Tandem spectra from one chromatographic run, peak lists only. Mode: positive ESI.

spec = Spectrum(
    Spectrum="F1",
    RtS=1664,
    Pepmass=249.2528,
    data={118.141: 319, 132.136: 1000, 231.163: 100}
)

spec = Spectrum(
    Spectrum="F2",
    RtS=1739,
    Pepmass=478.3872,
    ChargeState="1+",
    data={137.117: 52, 305.284: 74, 321.237: 57, 347.246: 61, 361.416: 51, 365.368: 69, 379.185: 74, 389.433: 73, 391.355: 123, 393.343: 125, 401.297: 61, 404.236: 51, 415.190: 149, 416.295: 74, 417.384: 151, 418.311: 269, 419.375: 221, 420.282: 270, 421.196: 155, 433.358: 162, 434.235: 100, 435.409: 102, 437.192: 52, 442.423: 84, 443.229: 141, 459.471: 246, 460.372: 950, 461.329: 1000}
)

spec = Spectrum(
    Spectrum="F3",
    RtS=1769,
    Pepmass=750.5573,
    data={115.107: 232, 129.869: 207, 133.865: 233, 157.127: 239, 170.861: 245, 220.036: 232, 222.764: 224, 273.973: 213, 283.263: 934, 563.141: 239, 638.251: 255, 689.565: 307, 732.759: 1000, 750.556: 737}
)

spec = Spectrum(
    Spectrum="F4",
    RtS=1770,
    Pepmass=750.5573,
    data={283.333: 104, 408.292: 76, 462.414: 97, 477.248: 124, 493.316: 119, 494.510: 76, 506.458: 90, 562.634: 113, 620.375: 101, 634.316: 109, 646.420: 85, 663.580: 88, 665.399: 280, 676.504: 166, 687.537: 108, 689.816: 296, 690.584: 427, 691.564: 155, 692.608: 250, 701.641: 77, 714.151: 134, 715.153: 158, 715.999: 118, 723.492: 76, 731.843: 311, 732.700: 1000, 733.523: 264, 741.928: 82}
)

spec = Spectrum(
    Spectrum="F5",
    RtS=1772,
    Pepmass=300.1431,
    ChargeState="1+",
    data={169.125: 41, 199.140: 250, 200.184: 270, 207.238: 45, 225.264: 91, 226.206: 102, 237.226: 56, 238.216: 52, 240.226: 196, 241.209: 75, 242.158: 74, 254.286: 112, 255.261: 68, 256.155: 78, 258.279: 74, 264.319: 85, 265.230: 49, 272.274: 70, 281.170: 58, 282.217: 799, 283.183: 1000}
)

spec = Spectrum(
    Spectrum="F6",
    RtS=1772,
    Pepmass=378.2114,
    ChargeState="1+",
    data={95.086: 629, 99.880: 388, 124.109: 365, 138.098: 436, 192.832: 466, 195.883: 398, 259.059: 459, 268.784: 371, 319.200: 413, 360.112: 586, 360.172: 515, 360.256: 847, 360.289: 1000}
)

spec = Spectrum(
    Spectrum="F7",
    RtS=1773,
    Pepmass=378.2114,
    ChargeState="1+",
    data={97.073: 216, 99.136: 205, 101.129: 66, 109.148: 78, 113.108: 113, 115.106: 123, 123.152: 140, 125.167: 79, 141.123: 62, 151.104: 74, 157.156: 76, 195.147: 162, 196.121: 66, 248.190: 120, 289.244: 103, 290.303: 151, 293.177: 93, 318.196: 376, 319.300: 299, 320.257: 238, 332.213: 69, 334.100: 101, 336.186: 71, 342.147: 103, 343.193: 184, 359.399: 284, 360.329: 1000, 361.209: 563}
)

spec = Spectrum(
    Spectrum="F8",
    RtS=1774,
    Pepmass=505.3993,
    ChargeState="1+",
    data={279.185: 34, 311.212: 40, 329.402: 28, 333.248: 31, 335.221: 55, 375.314: 45, 387.274: 30, 403.229: 38, 405.310: 33, 417.435: 55, 420.189: 33, 421.115: 30, 429.400: 32, 431.419: 50, 443.466: 58, 445.275: 273, 447.269: 138, 459.363: 58, 461.338: 67, 469.375: 75, 470.272: 31, 477.425: 27, 478.351: 26, 486.440: 86, 487.433: 583, 488.431: 148, 496.959: 50, 505.406: 1000}
)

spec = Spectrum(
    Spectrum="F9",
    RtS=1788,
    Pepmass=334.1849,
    data={99.040: 78, 101.079: 149, 105.040: 144, 113.102: 107, 123.104: 83, 131.142: 63, 157.120: 120, 169.134: 99, 171.135: 158, 178.141: 66, 215.082: 416, 222.211: 60, 232.286: 53, 241.291: 64, 249.146: 88, 256.120: 88, 260.205: 61, 272.325: 55, 274.144: 236, 276.082: 146, 290.121: 87, 291.353: 104, 292.176: 95, 298.201: 100, 299.160: 243, 306.294: 81, 316.217: 1000, 317.270: 484}
)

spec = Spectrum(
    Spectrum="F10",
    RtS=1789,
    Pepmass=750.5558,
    data={95.085: 357, 96.083: 267, 100.109: 272, 135.133: 234, 224.159: 295, 244.997: 281, 269.138: 240, 283.262: 1000, 284.992: 253, 287.085: 254, 322.818: 248, 338.337: 316, 381.202: 254, 407.441: 279, 527.143: 263, 590.201: 266, 645.004: 316, 689.536: 380, 732.768: 924, 750.556: 903}
)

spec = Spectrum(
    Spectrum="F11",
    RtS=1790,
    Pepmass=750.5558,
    data={311.333: 93, 493.406: 178, 494.425: 99, 561.465: 74, 576.588: 71, 577.568: 88, 591.602: 80, 592.544: 88, 620.590: 130, 647.566: 72, 661.674: 131, 662.524: 75, 663.547: 77, 665.441: 216, 674.324: 94, 675.409: 85, 676.526: 135, 689.603: 258, 690.478: 446, 691.648: 100, 692.442: 334, 704.676: 104, 706.622: 131, 715.165: 224, 723.915: 73, 731.752: 436, 732.684: 1000, 733.639: 316}
)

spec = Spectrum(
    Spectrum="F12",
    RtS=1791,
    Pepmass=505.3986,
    data={205.133: 46, 275.256: 41, 277.214: 42, 319.257: 43, 331.310: 46, 375.131: 51, 391.306: 57, 417.296: 177, 420.170: 53, 423.150: 52, 429.199: 42, 431.274: 68, 443.370: 65, 444.688: 71, 445.320: 288, 447.238: 207, 459.349: 66, 461.275: 110, 469.308: 139, 487.279: 1000, 488.386: 212, 497.124: 77}
)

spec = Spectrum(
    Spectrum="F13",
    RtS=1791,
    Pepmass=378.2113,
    data={97.860: 311, 99.043: 897, 109.101: 428, 110.945: 345, 123.080: 633, 123.117: 473, 180.943: 372, 193.049: 396, 199.131: 443, 222.153: 421, 337.142: 488, 341.744: 444, 360.111: 513, 360.212: 898, 360.263: 1000, 362.685: 396}
)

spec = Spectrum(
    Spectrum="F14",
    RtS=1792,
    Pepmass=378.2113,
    data={111.152: 94, 113.111: 128, 115.135: 105, 123.152: 86, 157.151: 127, 166.173: 52, 178.164: 58, 195.155: 145, 235.267: 52, 247.184: 75, 277.036: 55, 278.296: 64, 290.156: 94, 293.067: 63, 315.262: 117, 317.264: 98, 318.167: 263, 319.285: 265, 320.377: 140, 332.305: 166, 334.273: 78, 341.213: 53, 342.373: 82, 343.232: 188, 349.372: 54, 350.315: 84, 360.324: 1000, 361.214: 488}
)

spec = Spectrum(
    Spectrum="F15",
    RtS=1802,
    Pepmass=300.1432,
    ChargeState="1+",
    data={155.180: 51, 169.156: 41, 199.159: 214, 200.156: 277, 222.114: 48, 226.138: 45, 238.283: 49, 241.213: 89, 242.173: 96, 243.144: 48, 244.287: 49, 254.236: 128, 256.138: 141, 258.102: 65, 259.297: 66, 264.099: 42, 265.291: 112, 270.309: 52, 273.246: 64, 281.272: 71, 282.250: 979, 283.202: 1000}
)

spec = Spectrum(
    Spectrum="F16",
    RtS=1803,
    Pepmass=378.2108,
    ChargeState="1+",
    data={99.043: 1000, 101.060: 766, 123.080: 605, 141.089: 610, 157.873: 529, 197.930: 476, 250.117: 577, 319.211: 490, 359.255: 734, 360.253: 405, 360.323: 668, 368.164: 553}
)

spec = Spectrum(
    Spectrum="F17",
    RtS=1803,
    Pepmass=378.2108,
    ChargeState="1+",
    data={99.043: 156, 123.154: 120, 141.110: 99, 157.085: 123, 165.199: 50, 195.240: 88, 199.133: 57, 203.254: 48, 229.014: 50, 248.216: 84, 289.359: 84, 290.264: 102, 293.090: 84, 297.155: 55, 307.223: 46, 315.249: 61, 318.325: 306, 319.226: 262, 320.300: 112, 334.297: 118, 336.339: 135, 337.360: 59, 342.336: 136, 343.364: 130, 350.195: 76, 359.417: 107, 360.338: 1000, 361.220: 404}
)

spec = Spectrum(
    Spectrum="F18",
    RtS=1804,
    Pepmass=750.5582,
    data={110.073: 193, 138.025: 222, 194.047: 208, 269.250: 336, 283.264: 700, 320.982: 202, 415.307: 227, 461.107: 195, 504.222: 225, 609.527: 194, 689.519: 370, 732.759: 829, 750.552: 1000}
)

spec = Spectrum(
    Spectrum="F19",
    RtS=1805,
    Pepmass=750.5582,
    data={283.353: 114, 494.547: 102, 503.661: 64, 504.507: 68, 506.442: 120, 507.450: 70, 508.480: 62, 522.456: 69, 562.504: 92, 620.495: 95, 636.553: 65, 646.509: 65, 649.552: 108, 663.756: 63, 665.392: 228, 676.716: 97, 687.182: 89, 688.422: 92, 689.715: 300, 690.620: 447, 692.309: 429, 706.378: 108, 713.525: 66, 714.609: 173, 715.575: 148, 731.774: 330, 732.798: 1000, 733.671: 214}
)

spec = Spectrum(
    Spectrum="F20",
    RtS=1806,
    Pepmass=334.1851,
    data={101.137: 114, 105.107: 103, 111.093: 77, 113.153: 99, 115.139: 134, 149.097: 163, 152.064: 75, 156.919: 111, 167.209: 97, 169.200: 210, 171.215: 224, 185.206: 89, 204.172: 63, 215.121: 620, 218.272: 61, 246.254: 71, 256.246: 95, 274.095: 363, 275.175: 107, 276.086: 154, 277.069: 78, 288.320: 98, 289.265: 73, 290.086: 122, 299.278: 156, 306.115: 62, 316.205: 1000, 317.182: 577}
)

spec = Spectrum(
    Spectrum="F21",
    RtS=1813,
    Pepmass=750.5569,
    data={102.127: 629, 128.115: 290, 158.934: 313, 255.232: 368, 269.951: 329, 283.262: 906, 311.321: 364, 454.812: 333, 527.866: 315, 533.999: 288, 689.535: 434, 701.527: 305, 732.765: 1000}
)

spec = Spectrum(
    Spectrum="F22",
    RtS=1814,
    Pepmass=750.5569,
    data={283.215: 130, 311.293: 152, 477.542: 107, 493.587: 90, 507.428: 100, 589.707: 95, 591.598: 167, 620.621: 213, 632.924: 94, 662.442: 111, 663.673: 107, 665.239: 345, 668.565: 105, 675.758: 114, 676.552: 228, 687.388: 99, 689.680: 338, 690.611: 483, 691.670: 145, 692.591: 180, 704.717: 122, 706.368: 155, 715.418: 247, 718.556: 95, 731.820: 446, 732.797: 1000, 733.741: 273, 741.679: 90}
)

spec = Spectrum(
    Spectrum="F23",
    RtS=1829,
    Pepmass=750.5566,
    data={99.079: 203, 166.832: 254, 213.776: 251, 255.232: 542, 283.261: 1000, 428.320: 264, 689.535: 767, 690.446: 247, 690.527: 265, 732.771: 803, 750.561: 696}
)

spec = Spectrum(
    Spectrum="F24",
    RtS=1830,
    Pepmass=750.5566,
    data={451.497: 112, 479.449: 91, 493.475: 73, 494.536: 88, 520.435: 79, 521.992: 96, 523.444: 101, 562.580: 123, 578.435: 92, 603.627: 76, 604.427: 75, 620.376: 352, 634.711: 74, 660.616: 73, 661.689: 111, 662.819: 149, 665.293: 292, 676.857: 85, 687.636: 84, 690.096: 525, 690.767: 133, 692.525: 297, 706.557: 84, 714.414: 104, 715.634: 135, 731.793: 206, 732.761: 1000, 733.649: 306}
)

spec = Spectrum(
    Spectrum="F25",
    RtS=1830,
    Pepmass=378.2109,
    data={101.881: 461, 106.972: 469, 109.102: 580, 123.080: 694, 123.917: 504, 132.869: 603, 199.134: 668, 235.798: 452, 273.992: 478, 289.248: 665, 318.205: 1000, 318.249: 463, 319.186: 707, 359.251: 737, 360.209: 736, 360.261: 714, 364.741: 528, 369.385: 536}
)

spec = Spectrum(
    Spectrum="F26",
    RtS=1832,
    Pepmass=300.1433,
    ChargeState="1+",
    data={183.206: 55, 184.174: 50, 199.106: 323, 200.072: 232, 208.172: 45, 211.219: 41, 225.254: 104, 226.248: 41, 240.212: 141, 241.194: 106, 242.120: 65, 243.270: 82, 254.227: 133, 256.179: 51, 258.255: 71, 259.162: 85, 264.234: 110, 265.131: 41, 281.254: 79, 282.254: 743, 283.196: 1000}
)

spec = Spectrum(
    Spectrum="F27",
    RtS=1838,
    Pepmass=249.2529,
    data={118.148: 282, 132.137: 1000, 231.213: 105}
)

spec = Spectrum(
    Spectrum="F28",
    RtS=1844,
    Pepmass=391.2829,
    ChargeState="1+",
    data={71.091: 128, 113.098: 312, 149.019: 1000, 150.003: 503, 167.069: 212, 168.007: 148, 261.122: 71, 262.204: 129, 279.179: 457, 280.140: 827, 332.171: 116, 334.168: 53, 347.297: 46, 348.294: 53, 356.351: 43, 357.243: 122, 374.398: 405, 375.335: 277, 391.279: 889}
)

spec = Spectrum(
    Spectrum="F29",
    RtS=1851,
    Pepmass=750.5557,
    data={109.013: 412, 140.062: 412, 223.183: 356, 269.246: 496, 283.265: 611, 284.273: 466, 305.271: 399, 323.966: 387, 341.338: 492, 394.382: 358, 575.199: 453, 616.689: 366, 665.073: 389, 689.530: 663, 732.766: 1000}
)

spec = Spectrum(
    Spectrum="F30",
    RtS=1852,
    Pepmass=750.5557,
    data={283.323: 109, 402.276: 79, 476.319: 71, 479.415: 104, 493.442: 87, 494.604: 76, 521.508: 82, 526.473: 69, 562.471: 76, 574.618: 104, 603.718: 108, 617.600: 90, 620.593: 142, 663.743: 92, 665.342: 319, 666.452: 77, 676.449: 77, 687.582: 102, 689.753: 375, 690.673: 414, 691.733: 99, 692.830: 300, 706.566: 187, 714.084: 87, 715.127: 286, 732.157: 474, 732.832: 1000, 733.570: 281}
)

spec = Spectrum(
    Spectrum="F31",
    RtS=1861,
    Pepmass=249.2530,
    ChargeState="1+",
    data={118.133: 270, 132.081: 1000, 231.131: 100}
)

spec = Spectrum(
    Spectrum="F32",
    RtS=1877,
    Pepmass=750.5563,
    data={283.227: 148, 391.155: 76, 479.512: 103, 518.206: 83, 521.121: 76, 524.722: 82, 533.320: 71, 562.357: 86, 619.676: 84, 620.447: 73, 634.140: 126, 636.428: 106, 661.492: 81, 662.586: 108, 663.504: 87, 665.245: 156, 668.081: 107, 674.189: 87, 676.528: 118, 687.566: 87, 689.624: 301, 690.503: 405, 692.465: 257, 707.706: 90, 714.955: 157, 731.735: 393, 732.627: 1000, 733.650: 306}
)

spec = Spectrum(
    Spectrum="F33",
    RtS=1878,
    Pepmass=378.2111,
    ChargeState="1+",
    data={97.112: 100, 99.051: 197, 101.033: 93, 115.099: 175, 123.078: 105, 140.998: 68, 142.113: 70, 155.141: 62, 159.182: 67, 195.084: 78, 235.137: 59, 248.220: 161, 289.284: 100, 290.257: 105, 293.184: 94, 303.942: 60, 315.318: 69, 318.352: 306, 319.257: 252, 320.266: 90, 332.252: 88, 334.079: 75, 336.355: 61, 342.157: 160, 343.214: 127, 359.340: 238, 360.247: 1000, 361.172: 556}
)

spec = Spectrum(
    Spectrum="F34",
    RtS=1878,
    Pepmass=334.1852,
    data={91.052: 90, 97.064: 119, 98.051: 74, 99.043: 178, 104.992: 703, 158.067: 61, 177.817: 59, 215.127: 1000, 241.270: 95, 274.182: 97, 316.188: 210, 316.224: 146, 317.135: 82}
)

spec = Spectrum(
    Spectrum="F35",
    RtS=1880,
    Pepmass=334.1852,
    data={101.091: 156, 105.003: 205, 109.110: 108, 115.130: 118, 131.162: 70, 139.107: 54, 149.195: 198, 157.166: 112, 164.146: 66, 185.134: 62, 199.124: 58, 202.161: 74, 204.220: 77, 215.274: 648, 252.268: 67, 256.214: 58, 271.154: 68, 273.159: 61, 274.240: 477, 275.171: 170, 276.213: 184, 288.243: 108, 290.231: 116, 298.212: 73, 299.256: 221, 306.377: 120, 316.169: 1000, 317.209: 714}
)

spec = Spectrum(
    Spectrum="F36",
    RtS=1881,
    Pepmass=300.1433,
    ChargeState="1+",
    data={95.118: 59, 111.116: 58, 139.106: 59, 199.122: 391, 200.159: 194, 205.232: 51, 211.153: 109, 215.243: 52, 224.253: 44, 237.042: 42, 240.292: 205, 241.141: 80, 242.148: 123, 244.275: 52, 254.198: 113, 255.141: 51, 256.281: 80, 257.245: 49, 264.257: 96, 265.152: 47, 276.925: 62, 281.249: 119, 282.290: 812, 283.165: 1000}
)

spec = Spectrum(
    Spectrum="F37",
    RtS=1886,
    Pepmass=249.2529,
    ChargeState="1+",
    data={118.138: 299, 132.092: 1000, 231.154: 110}
)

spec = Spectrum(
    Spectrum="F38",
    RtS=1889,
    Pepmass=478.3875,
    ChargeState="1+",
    data={123.087: 64, 157.114: 72, 293.332: 75, 337.329: 56, 348.197: 80, 375.242: 57, 389.376: 65, 390.304: 72, 391.275: 111, 393.246: 120, 401.350: 65, 415.365: 88, 417.473: 152, 418.381: 357, 419.231: 221, 420.260: 207, 421.195: 243, 433.394: 137, 434.294: 66, 435.287: 75, 442.399: 125, 443.261: 263, 450.462: 72, 459.685: 410, 460.461: 802, 461.345: 887, 469.564: 62, 478.381: 1000}
)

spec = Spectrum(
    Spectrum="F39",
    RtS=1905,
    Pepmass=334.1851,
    data={99.084: 72, 101.118: 132, 105.036: 122, 109.106: 85, 111.136: 94, 113.101: 122, 115.136: 58, 149.115: 126, 157.129: 61, 163.077: 56, 169.001: 107, 171.178: 120, 201.240: 65, 202.208: 98, 215.140: 484, 243.010: 71, 247.147: 56, 249.123: 69, 271.334: 66, 274.180: 252, 276.171: 117, 288.253: 79, 292.338: 184, 298.223: 61, 299.235: 79, 306.081: 102, 316.186: 1000, 317.148: 740}
)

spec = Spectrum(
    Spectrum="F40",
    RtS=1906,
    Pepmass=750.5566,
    data={95.969: 268, 102.128: 506, 128.855: 261, 134.889: 246, 179.003: 215, 193.960: 224, 198.129: 289, 207.844: 237, 239.780: 215, 247.083: 245, 269.248: 312, 283.261: 339, 304.040: 240, 330.052: 223, 378.887: 228, 400.407: 203, 402.717: 260, 670.579: 261, 671.169: 252, 732.757: 797, 750.547: 1000}
)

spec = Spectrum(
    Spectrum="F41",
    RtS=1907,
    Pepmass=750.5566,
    data={269.139: 121, 283.312: 213, 493.491: 136, 507.514: 86, 562.450: 102, 576.494: 117, 577.473: 114, 618.540: 121, 619.629: 96, 620.431: 125, 636.511: 96, 662.475: 149, 663.494: 87, 665.374: 395, 674.560: 144, 676.689: 88, 688.408: 101, 689.602: 251, 690.506: 681, 691.538: 247, 692.552: 433, 706.210: 146, 714.493: 90, 715.463: 162, 723.634: 164, 731.878: 454, 732.775: 1000, 733.657: 272}
)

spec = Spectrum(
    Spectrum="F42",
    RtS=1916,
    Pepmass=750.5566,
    data={92.056: 273, 102.127: 365, 126.862: 319, 161.051: 351, 173.020: 344, 216.009: 291, 248.948: 291, 265.056: 337, 269.249: 365, 283.262: 723, 404.806: 390, 415.829: 302, 625.607: 289, 625.670: 297, 689.532: 478, 732.750: 1000}
)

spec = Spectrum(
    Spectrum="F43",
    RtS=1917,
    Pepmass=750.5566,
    data={283.306: 85, 311.338: 86, 493.460: 113, 503.441: 72, 507.402: 70, 535.511: 82, 560.491: 81, 564.366: 87, 575.527: 71, 578.076: 96, 618.520: 111, 620.491: 110, 633.484: 88, 661.444: 74, 662.697: 120, 665.275: 339, 675.936: 70, 676.823: 92, 689.781: 385, 690.666: 457, 691.563: 123, 692.563: 260, 706.369: 72, 714.257: 162, 715.619: 143, 731.801: 354, 732.726: 1000, 733.513: 308}
)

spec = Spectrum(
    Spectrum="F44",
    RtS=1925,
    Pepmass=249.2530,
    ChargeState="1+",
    data={118.106: 300, 132.160: 1000, 231.142: 102}
)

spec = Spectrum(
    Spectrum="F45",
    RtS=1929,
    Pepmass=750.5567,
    data={97.947: 237, 133.086: 497, 136.937: 260, 283.263: 1000, 338.251: 232, 362.062: 266, 477.176: 231, 508.478: 401, 651.302: 325, 689.529: 413, 690.531: 314, 732.771: 572, 750.552: 668}
)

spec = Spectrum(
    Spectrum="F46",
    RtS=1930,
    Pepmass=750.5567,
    data={338.341: 70, 479.285: 79, 480.368: 78, 493.508: 95, 507.543: 72, 522.496: 73, 534.423: 70, 560.396: 81, 603.391: 88, 618.488: 73, 620.432: 141, 632.012: 69, 665.190: 201, 674.459: 75, 676.382: 80, 686.989: 89, 689.668: 181, 690.524: 370, 691.577: 87, 692.540: 215, 705.989: 82, 706.605: 83, 712.520: 71, 714.455: 93, 715.525: 111, 731.699: 377, 732.674: 1000, 733.644: 207}
)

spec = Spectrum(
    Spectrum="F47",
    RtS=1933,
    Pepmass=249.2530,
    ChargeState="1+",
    data={118.121: 294, 132.118: 1000, 231.143: 104}
)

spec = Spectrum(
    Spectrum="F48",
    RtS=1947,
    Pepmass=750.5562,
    data={133.084: 252, 137.054: 219, 137.942: 226, 164.899: 190, 200.221: 220, 212.860: 191, 283.263: 507, 387.785: 179, 420.439: 238, 479.404: 260, 657.794: 247, 677.375: 228, 690.507: 270, 732.759: 1000}
)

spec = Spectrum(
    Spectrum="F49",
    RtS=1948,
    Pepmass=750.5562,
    data={269.281: 78, 283.236: 83, 466.339: 88, 494.594: 68, 504.358: 64, 507.466: 72, 538.356: 87, 578.438: 78, 617.580: 89, 618.548: 88, 620.578: 117, 647.734: 80, 662.495: 136, 665.291: 236, 676.659: 88, 687.467: 80, 689.618: 254, 690.562: 435, 691.904: 137, 692.767: 136, 714.130: 129, 715.662: 82, 720.602: 77, 723.041: 63, 731.934: 228, 732.799: 1000, 733.688: 177, 742.180: 66}
)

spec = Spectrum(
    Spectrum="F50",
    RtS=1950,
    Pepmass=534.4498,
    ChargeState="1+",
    data={303.199: 42, 311.126: 79, 362.290: 48, 404.272: 81, 439.211: 64, 446.452: 101, 447.414: 97, 449.042: 155, 450.228: 44, 452.449: 77, 458.363: 66, 460.287: 46, 461.393: 43, 471.437: 63, 472.266: 42, 474.069: 343, 475.162: 221, 476.229: 215, 477.149: 104, 488.417: 71, 490.391: 96, 491.240: 74, 493.307: 48, 498.398: 62, 499.335: 224, 516.380: 956, 517.368: 1000, 525.490: 312}
)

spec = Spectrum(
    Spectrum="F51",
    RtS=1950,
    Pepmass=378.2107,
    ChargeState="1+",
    data={95.086: 668, 97.064: 597, 99.043: 644, 110.860: 393, 113.060: 573, 123.080: 617, 305.923: 416, 318.207: 914, 359.257: 591, 360.113: 630, 360.180: 782, 360.254: 1000}
)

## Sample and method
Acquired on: LTQ Velos ETD
Study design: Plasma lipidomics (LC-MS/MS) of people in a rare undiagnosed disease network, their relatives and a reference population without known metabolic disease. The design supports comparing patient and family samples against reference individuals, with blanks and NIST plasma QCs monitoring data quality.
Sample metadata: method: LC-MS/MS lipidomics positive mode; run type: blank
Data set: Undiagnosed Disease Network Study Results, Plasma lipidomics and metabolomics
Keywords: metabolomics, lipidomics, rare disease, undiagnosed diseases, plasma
